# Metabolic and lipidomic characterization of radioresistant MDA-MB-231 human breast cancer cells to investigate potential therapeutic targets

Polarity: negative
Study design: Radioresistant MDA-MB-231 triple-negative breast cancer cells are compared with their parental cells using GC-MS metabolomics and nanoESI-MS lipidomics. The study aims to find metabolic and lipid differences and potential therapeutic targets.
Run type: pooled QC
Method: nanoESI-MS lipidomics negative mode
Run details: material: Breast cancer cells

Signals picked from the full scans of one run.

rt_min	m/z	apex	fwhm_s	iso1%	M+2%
1.38	606.2	3.5e3	12	-	-
1.38	1069.4	3.4e3	8	71	-
1.38	623.0	3.0e3	4	-	-
1.38	886.6	6.8e3	4	-	-
1.38	863.6	6.0e3	5	61	-
1.38	1068.0	3.9e3	17	-	-
1.38	593.5	3.5e3	2	-	-
1.38	628.2	3.3e3	10	-	-
1.38	649.2	3.0e3	7	-	-
1.38	539.0	5.9e3	5	-	-
1.38	747.9	4.5e3	1	-	-
1.38	588.3	4.4e3	4	-	-
1.38	792.5	4.1e3	5	-	-
1.38	1088.3	3.5e3	10	-	-
1.38	831.6	3.4e3	6	-	-
1.38	631.3	3.3e3	5	-	-
1.38	1069.5	3.2e3	7	-	-
1.38	512.1	3.1e3	10	-	-
1.38	748.6	5.7e3	6	51	-
1.38	592.2	5.3e3	9	-	-
1.38	615.7	5.3e3	3	62	-
1.38	597.3	5.0e3	7	-	-
1.38	550.2	4.6e3	11	-	-
1.38	606.4	4.6e3	6	-	-
1.38	642.0	3.6e3	5	61	-
1.39	789.3	6.4e3	8	-	-
1.39	631.1	3.8e3	4	-	-
1.39	774.7	2.9e3	3	-	-
1.39	637.1	2.8e3	7	-	-
1.39	1088.5	2.8e3	12	-	-
1.39	590.8	2.8e3	2	-	-
1.39	575.5	2.7e3	3	-	-
1.39	591.8	4.0e3	6	-	-
1.39	534.2	3.9e3	2	-	-
1.39	806.0	3.8e3	18	-	-
1.39	606.1	3.3e3	4	-	-
1.39	808.6	6.7e3	11	-	-
1.39	510.9	4.0e3	1	-	-
1.39	805.7	4.0e3	9	-	-
1.39	863.4	3.7e3	2	-	-
1.39	863.8	3.6e3	1	-	-
1.39	1064.6	3.2e3	8	-	-
1.39	657.1	2.8e3	3	-	-
1.39	778.5	2.7e3	9	-	-
1.39	596.3	6.3e3	4	-	-
1.39	540.1	3.8e3	6	-	-
1.39	1039.6	3.2e3	3	-	-
1.39	634.1	3.3e3	9	65	-
1.39	1060.4	3.2e3	8	90	-
1.39	1034.6	2.8e3	5	-	-
1.40	630.2	3.6e3	9	-	-
1.40	1063.6	2.9e3	6	-	-
1.40	811.1	2.9e3	10	80	-
1.40	721.6	2.8e3	3	-	-
1.40	557.0	5.3e3	14	-	-
1.40	811.2	3.7e3	7	61	-
1.40	1085.9	3.5e3	5	-	-
1.40	590.2	5.0e3	10	-	-
1.40	719.6	4.2e3	7	-	-
1.40	618.1	4.0e3	3	-	-
1.40	749.6	3.6e3	9	-	-
1.40	1038.6	3.4e3	12	-	-
1.40	783.4	3.4e3	6	-	-
1.40	598.4	2.8e3	4	-	-
1.40	790.4	4.9e3	8	-	-
1.40	576.1	4.3e3	12	-	-
1.40	591.1	3.9e3	9	-	-
1.40	819.5	3.9e3	7	-	-
1.40	837.6	3.2e3	7	-	-
1.40	641.1	3.2e3	5	-	-
1.41	610.2	6.9e3	22	-	-
1.41	810.2	3.9e3	3	-	-
1.41	613.7	3.1e3	1	-	-
1.41	596.4	6.2e3	3	-	-
1.41	609.3	6.1e3	3	-	-
1.41	804.5	3.7e3	9	-	-
1.41	599.5	3.7e3	15	-	-
1.41	834.2	3.5e3	2	-	-
1.41	565.8	6.9e3	3	-	-
1.41	807.3	6.6e3	4	-	-
1.41	761.5	6.5e3	6	-	-
1.41	759.4	5.4e3	5	-	-
1.41	567.1	5.3e3	10	-	-
1.41	1066.5	4.5e3	14	-	-
1.41	1042.7	3.7e3	3	-	-
1.41	775.6	3.3e3	8	-	-
1.41	773.6	3.2e3	9	-	-
1.41	641.2	2.8e3	4	-	-
1.41	583.1	6.8e3	6	-	-
1.41	588.1	5.5e3	2	-	-
1.41	816.4	4.1e3	4	-	-
1.41	557.5	3.8e3	3	-	-
1.41	552.1	3.7e3	4	-	-
1.41	634.0	3.2e3	8	-	-
1.41	864.6	3.0e3	4	79	-
1.41	758.2	5.3e3	8	-	-
1.41	577.3	3.8e3	6	-	-
1.41	624.1	2.9e3	11	-	-
1.42	539.1	6.8e3	6	-	-
1.42	608.1	6.4e3	9	-	-
1.42	616.2	5.7e3	2	-	-
1.42	761.7	5.1e3	2	-	-
1.42	1014.1	3.6e3	2	-	-
1.42	864.6	3.5e3	5	80	-
1.42	601.2	3.0e3	3	62	-
1.42	608.5	6.7e3	4	-	-
1.42	592.1	5.1e3	7	-	-
1.42	790.4	3.9e3	1	60	-
1.42	550.8	3.3e3	4	-	-
1.42	558.4	5.0e3	7	-	-
1.42	861.6	3.7e3	7	-	-
1.42	537.8	6.4e3	3	-	-
1.42	578.0	6.0e3	10	-	-
1.42	538.4	5.3e3	10	-	-
1.42	605.3	2.8e3	7	-	-
1.42	721.6	2.7e3	4	-	-
1.42	835.6	5.3e3	5	71	-
1.42	533.0	3.4e3	3	-	-
1.43	630.5	3.4e3	11	-	-
1.43	789.4	6.8e3	6	-	-
1.43	607.1	5.6e3	3	-	-
1.43	610.7	5.5e3	1	-	-
1.43	567.5	4.1e3	6	-	-
1.43	576.1	4.1e3	2	-	-
1.43	597.2	3.4e3	2	-	-
1.43	883.7	3.0e3	3	53	-
1.43	883.6	2.9e3	9	56	-
1.43	838.5	2.7e3	4	74	-
1.43	614.1	4.6e3	7	-	-
1.43	776.6	4.2e3	4	-	-
1.43	549.3	3.4e3	9	-	-
1.43	816.5	3.0e3	2	-	-
1.43	639.5	2.7e3	11	-	-
1.43	820.4	2.7e3	7	-	-
1.43	835.5	5.9e3	3	-	-
1.43	830.4	3.0e3	1	-	-
1.43	774.5	2.9e3	5	-	-
1.43	837.6	2.8e3	3	-	-
1.44	556.6	4.9e3	5	-	-
1.44	615.5	4.3e3	3	-	-
1.44	862.6	3.2e3	7	-	-
1.44	757.5	3.0e3	4	-	-
1.44	1070.5	2.9e3	3	-	-
1.44	568.2	7.1e3	1	-	-
1.44	595.4	6.4e3	4	-	-
1.44	582.3	6.0e3	10	-	-
1.44	582.1	5.7e3	5	-	-
1.44	509.3	4.9e3	3	-	-
1.44	889.6	3.3e3	5	-	-
1.44	1065.3	3.1e3	7	-	-
1.44	792.4	3.1e3	3	-	-
1.44	590.0	4.8e3	12	-	-
1.44	580.0	4.3e3	6	-	-
1.44	632.8	3.7e3	14	-	-
1.44	630.8	3.6e3	7	-	-
1.44	581.0	3.4e3	5	-	-
1.44	613.3	4.6e3	4	-	-
1.44	784.1	4.3e3	22	-	-
1.44	618.1	3.7e3	9	-	-
1.44	657.3	2.9e3	1	-	-
1.44	1062.0	2.8e3	2	-	-
1.45	596.1	7.0e3	9	52	-
1.45	511.1	5.7e3	7	-	-
1.45	560.1	5.1e3	10	-	-
1.45	836.6	4.1e3	6	-	-
1.45	1040.7	4.1e3	8	-	-
1.45	557.4	3.6e3	1	-	-
1.45	1014.4	3.3e3	10	-	-
1.45	718.6	5.6e3	8	-	-
1.45	748.6	5.0e3	6	-	-
1.45	567.7	4.7e3	4	-	-
1.45	590.1	4.6e3	5	-	-
1.45	635.2	3.4e3	9	-	-
1.45	591.2	3.2e3	4	-	-
1.45	523.0	2.8e3	1	-	-
1.45	606.7	5.2e3	2	-	-
1.45	587.6	4.6e3	7	-	-
1.45	639.9	4.1e3	4	-	-
1.45	806.5	4.1e3	10	-	-
1.45	864.6	3.4e3	6	-	-
1.45	838.6	2.7e3	1	-	-
1.45	609.1	7.0e3	2	-	-
1.45	595.2	6.5e3	14	-	-
1.45	816.5	3.7e3	4	-	-
1.45	887.6	6.7e3	3	-	-
1.45	818.5	6.6e3	11	-	-
1.45	588.3	4.7e3	4	-	-
1.46	1040.2	4.1e3	5	-	-
1.46	818.1	3.8e3	2	53	-
1.46	539.2	6.4e3	3	52	-
1.46	577.5	4.6e3	9	-	-
1.46	550.1	4.4e3	11	-	-
1.46	595.8	4.3e3	2	-	-
1.46	569.2	3.7e3	12	-	-
1.46	575.7	2.7e3	3	-	-
1.46	719.6	4.5e3	7	45	-
1.46	810.4	3.6e3	4	-	-
1.46	835.2	3.1e3	1	-	-
1.46	642.2	2.8e3	6	-	-
1.46	789.2	6.9e3	11	-	-
1.46	608.6	6.5e3	1	-	-
1.46	834.5	5.0e3	7	-	-
1.46	552.2	3.9e3	5	-	-
1.46	579.0	3.8e3	8	-	-
1.46	762.4	3.6e3	5	-	-
1.46	549.2	3.6e3	4	-	-
1.46	624.0	3.4e3	9	-	-
1.46	831.2	3.1e3	8	-	-
1.46	626.2	2.9e3	8	-	-
1.46	791.4	2.8e3	4	-	-
1.47	616.1	6.2e3	4	60	-
1.47	578.4	4.4e3	2	-	-
1.47	783.5	4.1e3	2	-	-
1.47	832.4	3.3e3	18	-	-
1.47	576.4	3.2e3	1	-	-
1.47	861.8	3.1e3	1	-	-
1.47	1068.7	2.9e3	3	-	-
1.47	1039.1	2.7e3	9	-	-
1.47	805.5	4.3e3	7	-	-
1.47	565.7	5.7e3	3	-	-
1.47	568.2	5.6e3	5	-	-
1.47	758.5	4.9e3	9	-	-
1.47	593.2	4.2e3	6	-	-
1.47	833.2	3.3e3	11	-	-
1.47	883.7	3.3e3	1	-	-
1.47	744.5	2.8e3	4	-	-
1.47	746.7	2.8e3	4	-	-
1.47	844.4	2.7e3	9	-	-
1.47	887.6	6.5e3	2	-	-
1.47	886.6	5.8e3	3	-	-
1.47	809.9	4.7e3	17	-	-
1.47	775.6	3.9e3	6	-	-
1.47	766.5	3.3e3	9	-	-
1.47	846.3	3.0e3	1	-	-
1.47	642.9	3.0e3	3	-	-
1.48	790.4	6.6e3	5	-	-
1.48	606.9	5.6e3	5	-	-
1.48	539.9	4.3e3	7	-	-
1.48	792.5	3.7e3	4	-	-
1.48	1062.6	3.6e3	9	-	-
1.48	553.2	3.1e3	6	-	-
1.48	1015.4	2.9e3	4	-	-
1.48	559.9	4.4e3	4	-	-
1.48	1067.0	4.2e3	6	-	-
1.48	557.2	3.7e3	1	-	-
1.48	618.2	3.6e3	3	-	-
1.48	567.5	3.5e3	1	-	-
1.48	561.5	7.0e3	5	-	-
1.48	509.1	6.2e3	10	-	-
1.48	537.8	4.6e3	2	-	-
1.48	552.1	3.8e3	8	-	-
1.48	611.2	7.1e3	7	-	-
1.48	790.4	6.1e3	6	-	-
1.48	887.1	3.8e3	1	65	-
1.48	773.4	2.9e3	2	-	-
1.48	808.3	6.3e3	3	-	-
1.48	559.5	5.2e3	2	-	-
1.48	566.9	4.7e3	3	-	-
1.48	589.1	4.3e3	10	-	-
1.48	1066.1	3.6e3	7	-	-
1.48	637.7	3.3e3	1	-	-
1.49	748.6	6.3e3	7	-	-
1.49	551.1	4.4e3	8	-	-
1.49	1041.5	3.3e3	6	88	-
1.49	630.1	2.9e3	10	-	-
1.49	557.0	5.3e3	7	-	-
1.49	597.2	3.9e3	3	-	-
1.49	615.1	3.4e3	17	-	-
1.49	613.5	3.3e3	4	-	-
1.49	813.5	2.8e3	7	-	-
1.49	1089.5	2.7e3	1	-	-
1.49	535.7	6.6e3	1	-	-
1.49	613.9	4.6e3	14	-	-
1.49	776.6	4.0e3	3	-	-
1.49	581.2	3.6e3	9	-	-
1.49	557.9	3.4e3	4	-	-
1.49	608.7	7.1e3	22	-	-
1.49	608.2	7.0e3	6	-	-
1.49	863.6	5.9e3	8	-	-
1.49	609.6	4.7e3	3	-	-
1.49	607.6	4.4e3	8	-	-
1.49	511.3	4.2e3	3	-	-
1.49	819.6	3.5e3	1	-	-
1.49	600.3	3.3e3	2	-	-
1.49	512.0	3.1e3	11	-	-
1.49	621.6	2.7e3	1	-	-
1.50	886.7	6.3e3	1	-	-
1.50	758.1	5.3e3	12	-	-
1.50	567.7	4.3e3	2	-	-
1.50	580.1	4.1e3	1	-	-
1.50	616.6	3.5e3	2	-	-
1.50	774.3	2.9e3	2	-	-
1.50	761.5	6.5e3	7	-	-
1.50	784.1	3.8e3	2	-	-
1.50	1038.5	3.8e3	13	-	-
1.50	1068.5	3.7e3	14	-	-
1.50	510.4	3.7e3	5	-	-
1.50	883.6	3.1e3	4	-	-
1.50	808.0	7.1e3	6	66	-
1.50	583.6	5.4e3	1	-	-
1.50	632.4	4.2e3	17	-	-
1.50	557.4	3.4e3	3	-	-
1.50	766.5	2.9e3	11	-	-
1.50	578.1	7.0e3	12	-	-
1.50	606.7	5.4e3	15	-	-
1.50	888.6	4.8e3	2	64	-
1.50	576.1	4.4e3	8	-	-
1.50	552.4	3.6e3	1	-	-
1.50	722.6	3.4e3	8	71	-
1.50	750.6	3.3e3	10	-	-
1.50	830.7	3.1e3	6	-	-
1.50	812.6	2.9e3	2	-	-
1.50	556.1	2.8e3	1	-	-
1.50	509.0	5.8e3	2	-	-
1.50	761.8	4.4e3	4	-	-
1.50	774.5	3.6e3	7	-	-
1.50	805.9	3.5e3	4	-	-
1.50	550.8	3.2e3	8	-	-
1.50	837.5	3.0e3	8	63	-
1.51	791.4	3.2e3	5	60	-
1.51	1039.2	2.8e3	1	-	-
1.51	558.5	7.0e3	4	-	-
1.51	534.6	6.7e3	2	-	-
1.51	863.7	5.3e3	3	78	-
1.51	861.6	4.7e3	3	58	-
1.51	819.4	3.7e3	5	-	-
1.51	549.1	3.0e3	2	-	-
1.51	617.4	2.9e3	1	-	-
1.51	1062.3	3.1e3	4	-	-
1.51	804.5	2.8e3	7	-	-
1.51	776.4	2.8e3	5	-	-
1.51	759.7	6.9e3	4	-	-
1.51	834.5	3.7e3	9	-	-
1.51	836.7	3.4e3	2	-	-
1.51	618.1	3.1e3	9	-	-
1.51	789.6	6.4e3	10	-	-
1.51	613.0	5.9e3	7	-	-
1.51	509.0	5.7e3	3	-	-
1.51	614.1	5.5e3	6	64	-
1.51	580.3	4.5e3	12	-	-
1.51	1067.6	3.6e3	4	-	-
1.51	1014.9	3.5e3	1	-	-
1.51	634.2	3.4e3	8	-	-
1.51	569.0	3.1e3	9	-	-
1.52	583.3	6.8e3	1	-	-
1.52	592.3	5.9e3	5	-	-
1.52	1040.5	3.7e3	7	-	-
1.52	540.0	3.6e3	4	-	-
1.52	1087.4	2.8e3	3	-	-
1.52	621.0	2.8e3	4	-	-
1.52	509.0	6.9e3	7	-	-
1.52	568.2	6.9e3	5	-	-
1.52	611.1	6.2e3	5	-	-
1.52	590.1	4.7e3	11	-	-
1.52	1068.4	3.5e3	11	-	-
1.52	750.7	3.0e3	1	-	-
1.52	592.2	6.1e3	6	-	-
1.52	832.6	3.3e3	10	-	-
1.52	623.9	2.8e3	8	-	-
1.53	718.7	4.7e3	1	72	-
1.53	598.1	4.5e3	11	-	-
1.53	581.1	4.5e3	6	-	-
1.53	818.7	4.1e3	1	-	-
1.53	552.4	3.5e3	2	-	-
1.53	722.6	3.3e3	3	56	-
1.53	577.2	3.0e3	5	-	-
1.53	507.1	2.8e3	11	-	-
1.53	556.9	5.0e3	9	-	-
1.53	549.1	3.3e3	4	-	-
1.53	864.9	3.2e3	2	78	-
1.53	721.5	3.0e3	3	-	-
1.53	831.3	2.8e3	1	-	-
1.53	659.1	2.7e3	1	-	-
1.53	559.8	4.6e3	6	-	-
1.53	810.3	4.0e3	3	-	-
1.53	589.6	3.1e3	2	-	-
1.53	642.0	3.0e3	8	-	-
1.53	617.1	4.3e3	4	-	-
1.53	831.7	3.7e3	9	-	-
1.53	888.8	3.0e3	1	-	-
1.53	865.5	2.9e3	4	-	-
1.53	807.6	6.8e3	7	-	-
1.53	560.1	6.5e3	11	-	-
1.53	807.1	5.9e3	6	-	-
1.53	762.5	3.4e3	6	-	-
1.53	512.2	3.0e3	7	-	-
1.53	791.4	2.9e3	4	-	-
1.53	628.2	2.8e3	10	-	-
1.54	718.6	6.3e3	6	54	-
1.54	757.8	4.0e3	4	-	-
1.54	579.1	3.7e3	10	-	-
1.54	1059.0	3.4e3	11	-	-
1.54	746.7	3.0e3	3	-	-
1.54	623.1	2.8e3	14	-	-
1.54	616.0	6.8e3	9	-	-
1.54	863.6	6.6e3	4	-	-
1.54	596.3	6.5e3	9	-	-
1.54	819.5	5.0e3	3	-	-
1.54	805.6	4.5e3	12	-	-
1.54	581.7	3.4e3	4	-	-
